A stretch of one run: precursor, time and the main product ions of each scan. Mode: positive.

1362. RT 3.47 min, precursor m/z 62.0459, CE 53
TOP: m/z 62.037 62.043

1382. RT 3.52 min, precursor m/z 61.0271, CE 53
TOP: m/z 61.040

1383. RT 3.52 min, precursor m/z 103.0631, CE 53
TOP: m/z 61.040
HIGH: m/z 62.037 62.043

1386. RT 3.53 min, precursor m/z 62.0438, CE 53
TOP: m/z 62.037 62.043

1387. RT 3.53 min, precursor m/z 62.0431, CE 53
TOP: m/z 62.037 62.043

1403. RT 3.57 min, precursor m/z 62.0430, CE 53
TOP: m/z 62.037 62.043

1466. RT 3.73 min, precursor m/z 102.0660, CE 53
TOP: m/z 61.040

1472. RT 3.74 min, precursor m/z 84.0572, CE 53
TOP: m/z 56.050
HIGH: m/z 50.034 71.890

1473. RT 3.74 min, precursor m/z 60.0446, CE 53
TOP: m/z 60.045
LOW: m/z 54.114 57.229

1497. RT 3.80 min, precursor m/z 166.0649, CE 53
TOP: m/z 125.016
HIGH: m/z 89.039
MID: m/z 59.063 61.002 90.047 99.000
LOW: m/z 63.023 65.039 72.984 73.011 91.952 101.033 112.118 128.139 166.066

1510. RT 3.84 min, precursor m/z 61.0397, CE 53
TOP: m/z 61.040

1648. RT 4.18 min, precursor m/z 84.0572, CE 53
TOP: m/z 56.050
MID: m/z 55.642 76.667 77.786

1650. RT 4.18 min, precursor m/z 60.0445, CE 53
TOP: m/z 60.045
LOW: m/z 50.371 53.774

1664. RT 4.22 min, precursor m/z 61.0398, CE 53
TOP: m/z 61.040

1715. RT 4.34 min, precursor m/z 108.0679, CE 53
TOP: m/z 63.968 63.999 76.978 88.891

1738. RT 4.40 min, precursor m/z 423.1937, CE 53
TOP: m/z 423.196
HIGH: m/z 105.070 134.097 144.082 177.049 245.110 263.121
MID: m/z 90.014 117.057 374.898

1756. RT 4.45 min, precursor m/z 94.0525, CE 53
TOP: m/z 54.034 58.723 59.801 60.906 82.820

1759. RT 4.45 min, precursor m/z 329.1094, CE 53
TOP: m/z 54.034 55.042 81.045 82.053 123.080 219.972 329.112
HIGH: m/z 63.062 65.006 69.045 90.029 168.982 176.813 198.039 219.949 224.244 238.173

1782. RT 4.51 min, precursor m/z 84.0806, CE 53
TOP: m/z 56.050
HIGH: m/z 84.081

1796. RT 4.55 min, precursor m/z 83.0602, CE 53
TOP: m/z 83.061
HIGH: m/z 51.583 52.710 59.840 71.624 74.096 77.544

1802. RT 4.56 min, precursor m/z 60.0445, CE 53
TOP: m/z 60.045
LOW: m/z 51.301

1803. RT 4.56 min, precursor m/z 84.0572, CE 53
TOP: m/z 56.050
HIGH: m/z 61.013

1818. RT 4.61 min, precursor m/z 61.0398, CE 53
TOP: m/z 61.040

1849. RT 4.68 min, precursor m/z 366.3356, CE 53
TOP: m/z 366.338
HIGH: m/z 67.054 91.949 91.953 257.033 302.927 324.158
MID: m/z 56.039 81.070 146.167 236.932

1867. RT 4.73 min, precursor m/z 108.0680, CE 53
TOP: m/z 54.760 57.339 75.744 75.750 96.311

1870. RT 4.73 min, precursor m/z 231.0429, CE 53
TOP: m/z 50.016 51.689 61.436 64.121 75.673 83.957 170.496 220.868

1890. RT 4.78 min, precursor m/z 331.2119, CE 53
TOP: m/z 84.081 124.112 331.213
HIGH: m/z 56.050 73.043 91.950 103.054 197.149 288.362

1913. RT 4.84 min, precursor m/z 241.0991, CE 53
TOP: m/z 127.013 128.016
MID: m/z 71.981 165.071

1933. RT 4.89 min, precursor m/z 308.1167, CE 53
TOP: m/z 54.034 81.045 122.072 123.079 308.118
HIGH: m/z 55.042 82.053

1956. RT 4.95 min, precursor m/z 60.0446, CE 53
TOP: m/z 60.045
HIGH: m/z 60.081
LOW: m/z 59.121 59.151

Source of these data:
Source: Rattus norvegicus
Acquired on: Thermo Q Exactive Orbitrap
Material: serum
Treatment: vehicle (saline)
Time: 3 weeks treatment
Health: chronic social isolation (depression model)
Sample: chromatography: HILIC; SeQuant ZIC-HILIC (150 x 2.1mm,5um); group: Chronic social isolation
Title: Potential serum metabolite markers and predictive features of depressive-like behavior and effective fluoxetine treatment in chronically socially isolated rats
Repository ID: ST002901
